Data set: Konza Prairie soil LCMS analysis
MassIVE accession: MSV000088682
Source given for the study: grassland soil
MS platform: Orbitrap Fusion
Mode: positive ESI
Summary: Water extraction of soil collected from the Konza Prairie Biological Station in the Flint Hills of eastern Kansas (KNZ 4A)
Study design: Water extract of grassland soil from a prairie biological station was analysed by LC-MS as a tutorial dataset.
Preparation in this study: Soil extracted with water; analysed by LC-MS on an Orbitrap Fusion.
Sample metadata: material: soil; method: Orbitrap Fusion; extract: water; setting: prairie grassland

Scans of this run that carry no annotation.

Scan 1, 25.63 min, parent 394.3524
++++ (>60%): 88.9958
+++ (25-60%): 84.9900,88.0375,132.9634,166.1062
++ (5-25%): 70.9404,73.9986,86.9825,98.0926,102.0148,103.0441,139.0854,150.9646,165.1039,183.0141,195.0602,207.8791,211.0986,213.1367,226.2553,229.1422,253.8252,271.1824,283.1898,285.9802,287.0042,302.0762,305.9908,312.9319,332.2385,341.0787,345.2100,359.1956,362.2776,376.2796,379.0414

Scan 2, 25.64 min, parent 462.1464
++++ (>60%): 358.9366
+++ (25-60%): 340.9617
++ (5-25%): 72.8994,90.9520,148.9048,166.8547,225.0323,325.0703,428.9398
+ (<5%): 223.0352,227.1323,360.0382,361.9485,363.3757,372.7867,409.3700

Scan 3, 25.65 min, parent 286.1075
++++ (>60%): 222.9987,239.9999
+++ (25-60%): 119.0207,195.0331
++ (5-25%): 56.9015,84.9648,95.0407,107.0161,110.9853,123.1031,125.0730,127.1117,139.0013,147.0906,152.1007,153.0909,155.0973,165.1242,167.0627,187.1268,191.1865,194.0391,196.0039,199.0302,205.1048,207.9947,209.0342,221.9777,225.0770,226.1733,226.9409,232.9662,241.0610,251.0929,254.0785,268.2003

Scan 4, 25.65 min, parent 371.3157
++++ (>60%): 100.9744,110.9435,128.9134,146.9546
+++ (25-60%): 56.9559,71.0615,191.0463,240.0131,268.1490,281.1843,339.1085,353.2879
++ (5-25%): 68.9471,69.8880,91.0175,98.0397,133.1471,137.1015,166.1134,177.0641,197.0610,203.0488,212.0692,215.2612,231.0923,239.2175,243.0585,247.0249,261.2459,282.0908,284.6913,293.1929,307.0357,311.0456,317.8312,354.0750

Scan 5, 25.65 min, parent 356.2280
++++ (>60%): 87.0390,89.0428
+++ (25-60%): 130.9668,133.0397
++ (5-25%): 58.8878,87.9890,99.9931,101.1002,102.9953,113.1523,113.8884,136.9383,138.9963,148.9837,165.0015,175.0938,177.0742,191.1027,197.1722,204.0448,206.9778,209.1067,221.0119,238.0891,249.1993,253.0107,257.1904,274.7643,279.9719,282.1206,292.0163,306.3450,320.0545,321.0559,324.1822,339.1467

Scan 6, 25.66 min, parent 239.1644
++++ (>60%): 121.0117,122.9954,179.0111
+++ (25-60%): 95.0450,104.9551,109.1283,119.0549,133.0082,136.9489,147.0098,160.9253,163.0400,193.0495,207.0195,220.9963,224.9700
++ (5-25%): 79.0161,81.0121,82.9821,91.0183,93.0539,99.0200,113.0712,130.9348,135.0903,139.0252,145.0946,149.1339,151.0301,152.9276,154.9959,165.0672,175.0027,195.0655,212.0130,222.0630

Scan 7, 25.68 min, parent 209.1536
++++ (>60%): 151.0556
++ (5-25%): 95.0319,107.0343,109.1187,120.9938,133.0135,134.9632,146.9556,149.0444,191.0202
+ (<5%): 68.9688,80.9870,92.9958,97.0021,105.0516,123.1409,139.0866,163.0876,173.1049

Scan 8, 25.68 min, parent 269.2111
++++ (>60%): 56.9665,81.0030,85.0088,92.9356,96.9651,106.9739,109.0598,121.1518,122.9672,148.9580,152.9906
+++ (25-60%): 66.9147,78.8923,82.9800,95.0725,98.8980,110.8963,125.0536,133.0241,135.0069,137.1017,140.9825,151.0104,152.0681,158.9505,191.0907,205.1074,209.0217,215.1393,223.0610,236.9778,251.1309
++ (5-25%): 68.9948,138.9598,145.0765,193.1710

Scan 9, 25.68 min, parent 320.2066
++++ (>60%): 98.9966,112.9540
+++ (25-60%): 96.9755,123.0072,124.0141,126.9395,138.9967
++ (5-25%): 80.9574,83.0266,87.0237,88.0690,92.9432,94.9321,101.0179,107.0035,108.9803,111.0554,113.8636,114.9287,125.0172,146.9896,149.0098,150.8795,168.9953,183.0037,193.0026,204.1931,219.1769,228.0811,230.2114,246.0168,260.1542,270.1274,274.2582,285.1843,288.1328

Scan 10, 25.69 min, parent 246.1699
++++ (>60%): 115.0312
+++ (25-60%): 82.9171,96.9390
++ (5-25%): 58.9498,68.9243,87.0152,95.0302,98.9956,101.0202,105.0195,107.0749,109.0633,110.9535,111.9297,113.0737,119.0333,121.0108,123.0867,125.0974,127.1055,133.0557,135.1301,136.9937,141.0540,146.9984,150.9587,154.9608,165.1328,167.8882,175.1010,183.1160,193.1396,214.1057,218.0853,231.9648
+ (<5%): 81.0266

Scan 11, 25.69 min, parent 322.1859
++++ (>60%): 94.9817,99.0440,290.1172
+++ (25-60%): 69.0387,82.9988,96.9406,111.0264,112.9657,259.0565,262.0622,304.2096
++ (5-25%): 73.0727,80.9246,84.9911,93.0390,101.0030,109.1032,115.0737,123.1378,125.1133,137.0373,150.9706,156.9602,164.1718,170.9846,203.1831,231.1542,249.1573,255.0240,258.1251,269.0558,273.1962,276.0995,278.0219,287.0380,308.2943

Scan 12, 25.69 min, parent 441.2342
++++ (>60%): 230.9758,328.1163
+++ (25-60%): 69.9187
++ (5-25%): 86.0472,98.1361,182.8710,199.1446,208.9732,211.0373,213.0189,221.0381,313.1429,318.0374,342.1027
+ (<5%): 116.0595,121.9106,127.9884,137.1448,164.8870,166.0913,225.1657,251.1557,259.0479,266.2404,311.8704,347.9097,360.1668

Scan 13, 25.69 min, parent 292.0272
++++ (>60%): 289.9759
+++ (25-60%): 271.9636
++ (5-25%): 99.0440,107.0166,147.1291,175.1077,188.9681,201.1519,228.0688,232.1502,248.0166,260.0325,274.0210
+ (<5%): 87.9718,92.9845,109.1198,110.1370,114.8880,122.9833,148.9763,165.1028,171.9315,181.1827,183.0808,187.0723,189.8781,203.2033,206.9730,220.9891,239.2079,242.9501

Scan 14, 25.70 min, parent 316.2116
++++ (>60%): 102.0297,116.1013
+++ (25-60%): 87.9856,113.0697,123.0865,193.9993,235.0605,252.8792,270.0329,284.1437
++ (5-25%): 80.9409,84.9459,95.0979,100.0532,109.1059,128.0922,133.0583,134.0832,145.0588,152.8936,156.9841,179.0692,191.9965,193.0238,196.0599,217.2172,221.1167,223.8721,227.9936,237.1565,237.9567,245.2515,256.2183,263.2932,281.0684,298.1596

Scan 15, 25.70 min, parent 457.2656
++++ (>60%): 215.1527,229.1681
+++ (25-60%): 69.9510,116.1176,185.0656,225.2296,242.9646,343.9525
++ (5-25%): 123.0894,127.0753,132.8641,136.9788,170.7931,181.9945,182.9447,197.2288,201.0418,207.9425,213.0290,231.1821,245.1726,280.2217,293.2016,324.1042,326.1605,335.7877,345.2820,354.1130,363.2406,365.1787,375.9834,376.9790,381.1573,397.0057,425.2176,439.0453

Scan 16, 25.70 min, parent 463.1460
++++ (>60%): 359.0205,359.9530
+++ (25-60%): 342.0020
++ (5-25%): 72.9765,91.1186,127.0046,149.0192,149.9480,167.0931,168.0045,204.9717,217.0032,219.2603,222.9456,223.9892,225.0323,226.0469,229.1102,245.2930,298.9883,317.1191,326.0084,340.9669,362.9585,390.9071,414.1983,416.9069,463.1493
+ (<5%): 97.9484,122.8714,142.8429,198.9862,240.7580,304.7508,338.1779,367.6936

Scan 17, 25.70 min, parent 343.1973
++++ (>60%): 86.0255,200.0966
+++ (25-60%): 116.0632,141.0045,155.0197,182.9836
++ (5-25%): 86.8841,96.9478,98.9875,104.9622,137.0646,162.9631,168.9639,179.0803,203.7894,207.1580,223.0934,225.0760,233.0932,261.0472,262.0387,279.2895,325.2751
+ (<5%): 82.9430,106.9118,123.0614,136.0780,165.1656,182.0013,251.0862,296.9418,298.1216,298.9937,309.2081,311.0956,325.9909

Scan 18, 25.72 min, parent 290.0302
++++ (>60%): 288.0570,290.0286
+++ (25-60%): 269.9445
++ (5-25%): 169.0123
+ (<5%): 250.0072

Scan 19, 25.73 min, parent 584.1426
++++ (>60%): 125.9012
+++ (25-60%): 119.0572,135.9738,162.1518,272.9645,307.0228
++ (5-25%): 96.0840,129.0943,144.1593,145.9514,154.1095,182.0205,213.0561,217.1654,225.8981,229.0801,263.1282,288.0090,289.0099,297.2814,308.0810,314.1642,319.2602,325.1532,329.1029,351.1629,358.9745,362.2941,376.0291,394.9244,402.8929,405.0569,412.8213,445.9418,457.2681
+ (<5%): 240.8984

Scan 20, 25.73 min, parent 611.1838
++++ (>60%): 284.8656,356.0387
+++ (25-60%): 285.9900,355.0820
++ (5-25%): 72.9940,90.9480,105.1241,148.9876,215.0235,221.0170,222.1490,224.2471,237.9959,239.1078,240.1151,266.8108,269.3082,280.9278,281.9953,282.8686,297.1064,299.3062,300.0149,310.1931,314.9930,332.7489,336.2553,341.9711,345.1731,349.0330,359.9915,369.0381,401.2347,402.2713,411.3169,416.1278

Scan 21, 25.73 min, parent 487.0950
++++ (>60%): 139.8980,215.1285,242.9716
+++ (25-60%): 168.0115,197.0282
++ (5-25%): 96.8713,98.0549,109.0034,113.0869,141.9753,146.8822,160.1583,165.9180,169.8547,173.9533,186.8965,204.0937,204.9130,213.8184,225.0933,245.7848,254.8579,261.8838,272.0517,275.0806,280.9424,301.1194,307.1006,309.2560,320.9588,326.1068,337.7973,350.0366,392.1953,395.4735,434.7471

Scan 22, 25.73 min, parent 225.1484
++++ (>60%): 104.9682,148.9744
+++ (25-60%): 108.9596,119.1059,121.0089,147.1349,165.0664,197.0759
++ (5-25%): 68.9060,71.0050,81.0070,83.0222,93.0092,94.9673,107.1423,111.0098,123.0740,125.0982,131.0509,132.9790,135.0536,136.9061,151.0832,155.8695,160.9931,174.1036,179.0281,183.0226,189.1566,192.9814,207.0717
+ (<5%): 66.9696,138.9361,168.8792,171.1694,210.0963

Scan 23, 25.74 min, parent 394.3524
++++ (>60%): 88.9553
+++ (25-60%): 56.9006,85.0493,86.9617,88.0598,132.8244,195.0067
++ (5-25%): 71.0396,74.0964,100.9850,102.0322,111.0128,119.1070,135.9273,141.0964,148.9728,151.0347,165.1868,177.0783,197.0230,200.8115,208.9792,212.9410,241.9268,249.0191,254.1650,262.1240,277.0819,284.8275,313.2055,321.0443,327.1776,343.8471,344.8674,359.3516,377.1995

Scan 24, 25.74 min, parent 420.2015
++++ (>60%): 118.9701
++ (5-25%): 116.0425,171.2125,265.0227,283.0423
+ (<5%): 80.9027,99.9791,111.0156,128.8941,137.0599,214.9951,237.0376,248.7195,352.7615,376.1165

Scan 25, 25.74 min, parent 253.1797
++++ (>60%): 104.9712,221.1105
+++ (25-60%): 95.0456,109.0500,109.9853,119.0442,122.9518,132.9785,134.9092,137.0161,141.0175,179.0497,193.1013,197.0886,235.0735,239.0825
++ (5-25%): 81.0243,82.9238,90.9164,98.9037,111.0909,121.0363,138.9912,143.9611,147.0659,148.8152,151.1181,159.1090,161.0340,163.0335,175.1321,176.9672,188.9319,194.9762,207.0323,222.0222

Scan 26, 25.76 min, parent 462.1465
++++ (>60%): 358.8021
+++ (25-60%): 341.0211
++ (5-25%): 73.0199,90.9224,149.0438,166.9985,224.9541,324.9672
+ (<5%): 129.9061,342.8381,360.1051,362.7256,368.8494,428.9538

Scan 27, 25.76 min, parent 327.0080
++++ (>60%): 98.9036
++ (5-25%): 151.8209,153.0089,195.1631,232.8753,235.2151,251.0119,295.1286
+ (<5%): 141.0357,149.0193,166.9895,174.8328,221.0226,229.1016,267.1267,280.9387

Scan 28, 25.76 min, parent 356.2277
++++ (>60%): 87.0087,133.1070
+++ (25-60%): 88.8680,130.9120,275.0710
++ (5-25%): 58.9524,73.9636,82.9870,97.0615,114.0884,127.9933,141.1525,142.0549,147.0392,165.0462,174.9889,177.0463,183.1840,193.0005,194.1563,209.0233,234.0771,235.0809,236.1964,237.7591,238.9460,242.0644,246.9809,280.9888,285.0473,292.9900,297.0557,306.9302,310.0698,320.7643,323.9249

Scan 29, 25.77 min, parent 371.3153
++++ (>60%): 101.0360,111.0096,128.9845
+++ (25-60%): 146.9026
++ (5-25%): 56.8901,70.9206,83.0316,89.0317,90.9090,99.0468,115.8970,128.0316,132.8533,143.0325,148.9486,151.8213,170.8886,191.9245,195.1937,213.0699,220.1438,232.9657,235.1465,263.2642,268.2322,279.0157,281.3012,282.0953,285.0250,293.1587,303.7994,307.3474,308.2070,311.1535,321.1260,339.0475

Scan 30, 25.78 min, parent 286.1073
++++ (>60%): 223.1001,240.1645
+++ (25-60%): 118.9316,227.0210
++ (5-25%): 70.8780,81.0761,82.9239,85.0593,95.0807,100.0306,109.0038,121.0254,125.1096,134.9960,138.9351,149.0437,151.9888,154.9921,167.0860,177.0574,185.0414,187.0634,191.0729,194.0535,194.9394,199.0030,209.0926,222.0205,225.2168,225.8931,227.9692,237.0628,251.0877,253.9603,268.1393,269.1458

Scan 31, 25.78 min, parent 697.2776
++++ (>60%): 138.0474,148.0491,203.9135
+++ (25-60%): 125.9791,167.9523,301.2211
++ (5-25%): 116.0770,126.9807,144.0374,173.0901,182.0547,184.0540,185.0275,186.1281,221.8714,228.9962,236.1672,283.1298,291.1138,310.1790,329.3792,339.9846,344.7722,351.4357,362.7232,366.0049,370.0872,413.2423
+ (<5%): 336.1033

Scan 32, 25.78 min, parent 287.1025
++++ (>60%): 185.0630,223.1048,228.9677
+++ (25-60%): 113.9368,199.0517,207.9335
++ (5-25%): 56.9601,68.9350,82.9636,95.0499,96.9902,104.8904,109.0727,119.0916,121.0366,128.0012,134.9684,139.0631,149.0068,155.9680,156.9297,167.0432,168.9436,181.1271,183.0164,193.1400,195.1152,197.0887,211.0494,224.1059,225.0873,228.1261,241.0216,251.0466,255.0156,269.0070

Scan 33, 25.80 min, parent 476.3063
++++ (>60%): 88.9653,132.9640
++ (5-25%): 86.9241,176.9891,220.9956,224.8836,327.0528
+ (<5%): 174.9756,203.7892,281.0203,298.9102

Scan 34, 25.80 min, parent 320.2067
++++ (>60%): 98.9324,113.0346
+++ (25-60%): 97.0265,107.0817,115.0140,124.0216,124.9407,127.1349,139.0609,288.0467
++ (5-25%): 57.0248,68.9619,71.0360,88.9366,95.1298,110.9996,137.0419,138.0398,145.1188,147.0694,148.9253,163.0538,167.1711,179.1826,182.8982,186.2269,191.1304,193.0727,204.1791,206.8140,209.1993,213.0493,221.0330,227.1175,302.1755,303.1789

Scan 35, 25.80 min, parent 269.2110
++++ (>60%): 80.9755,85.0929,95.0625,122.9680,133.0929,148.9971,152.0930,153.0231,209.0240,222.9431
+++ (25-60%): 67.0159,82.9241,93.0118,97.0686,104.9109,107.0235,121.1231,124.8905,131.0120,135.0178,137.0705,146.9816,151.1219,155.0415,163.1159,167.0410,205.0152,237.0511
++ (5-25%): 111.0264,112.9400,125.9258,165.0224,173.0955,177.0251,179.1315,251.0157

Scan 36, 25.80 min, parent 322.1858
++++ (>60%): 111.0518,276.1026,290.1126
+++ (25-60%): 56.9202,95.0704,96.9723,99.0186,122.9774,278.1327
++ (5-25%): 59.0852,68.9405,72.9735,73.9577,83.0995,101.1118,112.0819,114.8909,120.0308,120.9672,125.9721,139.0233,140.9023,145.0775,146.8765,159.0032,168.9341,175.0178,227.0369,244.1432,258.0354,262.0251,273.0181,286.1521,287.0595,304.1586,308.2439

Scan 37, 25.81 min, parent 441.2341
++++ (>60%): 328.0686
+++ (25-60%): 183.1117,231.0443
++ (5-25%): 69.8860,85.8901,116.0989,126.0705,167.0916,173.9053,185.8344,200.0177,211.0295,212.9570,227.0149,229.0505,230.2001,259.2619,262.1184,267.9302,304.9425,338.2318,377.2858,388.1450
+ (<5%): 194.9435,196.9918,198.7758,213.9900,215.1515,247.7238,309.8053,316.1443,322.1447,323.0671,325.7027,348.0728,393.2830

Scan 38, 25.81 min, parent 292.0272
++++ (>60%): 289.9339
+++ (25-60%): 272.0038
++ (5-25%): 98.9764,105.0014,213.1417,259.9621,274.1171
+ (<5%): 85.0227,136.9743,139.0334,147.0837,187.1444,188.9508,204.0563,228.0316,232.1166,243.0157,248.2047,256.9706

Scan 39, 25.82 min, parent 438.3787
++++ (>60%): 89.0252,133.0039
+++ (25-60%): 71.0179,85.0211,227.1109
++ (5-25%): 100.9008,116.0251,121.0575,122.9539,135.0821,135.9747,182.0647,189.0859,190.1320,195.0217,199.0305,212.2092,215.0218,231.0506,233.1545,238.9897,243.2923,245.2157,267.1980,283.2247,288.0918,295.1638,299.9428,306.2076,325.0313,342.0612,343.2687,373.9685,389.9581,403.2425,406.0405

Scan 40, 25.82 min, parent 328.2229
++++ (>60%): 85.8775,195.0251
+++ (25-60%): 71.9410,116.0302,185.2128,255.0696
++ (5-25%): 69.9701,70.9120,88.0694,98.9046,100.0231,108.9555,128.0009,148.9683,151.1099,151.9460,169.1786,191.1449,213.1471,213.9815,237.0923,254.1617,293.1433,296.0632
+ (<5%): 81.0149,146.8955,149.8923,164.9935,175.0777,195.9776,225.2157,229.1649,233.0376,238.2875,268.2010,282.2470
